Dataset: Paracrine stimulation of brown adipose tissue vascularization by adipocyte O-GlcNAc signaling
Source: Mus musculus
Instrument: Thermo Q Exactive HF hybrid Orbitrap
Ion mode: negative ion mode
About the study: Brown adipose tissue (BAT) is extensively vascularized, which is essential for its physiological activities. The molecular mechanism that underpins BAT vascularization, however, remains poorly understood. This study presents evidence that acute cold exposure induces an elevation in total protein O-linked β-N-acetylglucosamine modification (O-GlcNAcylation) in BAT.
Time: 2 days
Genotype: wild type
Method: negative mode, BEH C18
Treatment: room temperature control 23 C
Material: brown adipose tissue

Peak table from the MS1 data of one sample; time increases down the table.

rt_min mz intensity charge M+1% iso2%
9.38 81.297 2.9e5 - - -
9.38 461.159 2.4e5 1 20 -
9.38 742.299 1.7e5 1 32 -
9.38 673.361 1.6e5 1 42 -
9.38 183.010 1.4e5 - - -
9.38 555.273 1.2e5 1 33 -
9.38 651.377 9.4e4 1 37 -
9.38 81.298 8.3e4 - - -
9.38 81.548 6.0e4 - - -
9.38 741.347 3.2e4 - - -
9.38 409.145 2.3e4 - - -
9.38 666.060 2.3e4 - - -
9.38 375.203 2.3e4 - - -
9.38 764.283 2.0e4 - - -
9.38 134.895 1.7e4 - - -
9.38 377.198 1.6e4 - - -
9.38 635.333 1.5e4 - - -
9.38 81.796 1.3e4 - - -
9.39 410.162 2.6e5 1 16 -
9.39 383.143 9.2e4 - - -
9.39 531.272 8.1e4 1 27 -
9.39 529.146 6.4e4 1 26 -
9.39 325.580 5.1e4 - - -
9.39 358.645 4.1e4 - - -
9.39 309.244 3.8e4 - - -
9.39 385.140 3.7e4 - - -
9.39 183.013 2.7e4 - - -
9.39 451.130 2.5e4 - - -
9.39 636.317 1.7e4 - - -
9.39 117.056 1.5e4 - - -
9.39 501.151 1.4e4 - - -
9.39 657.460 1.3e4 - - -
9.40 718.299 1.8e5 1 37 -
9.40 575.260 5.2e4 - - -
9.40 432.221 4.7e4 - - -
9.40 442.296 3.4e4 - - -
9.40 663.292 3.2e4 - - -
9.40 740.281 2.4e4 - - -
9.40 597.134 1.7e4 - - -
9.40 220.987 1.3e4 - - -
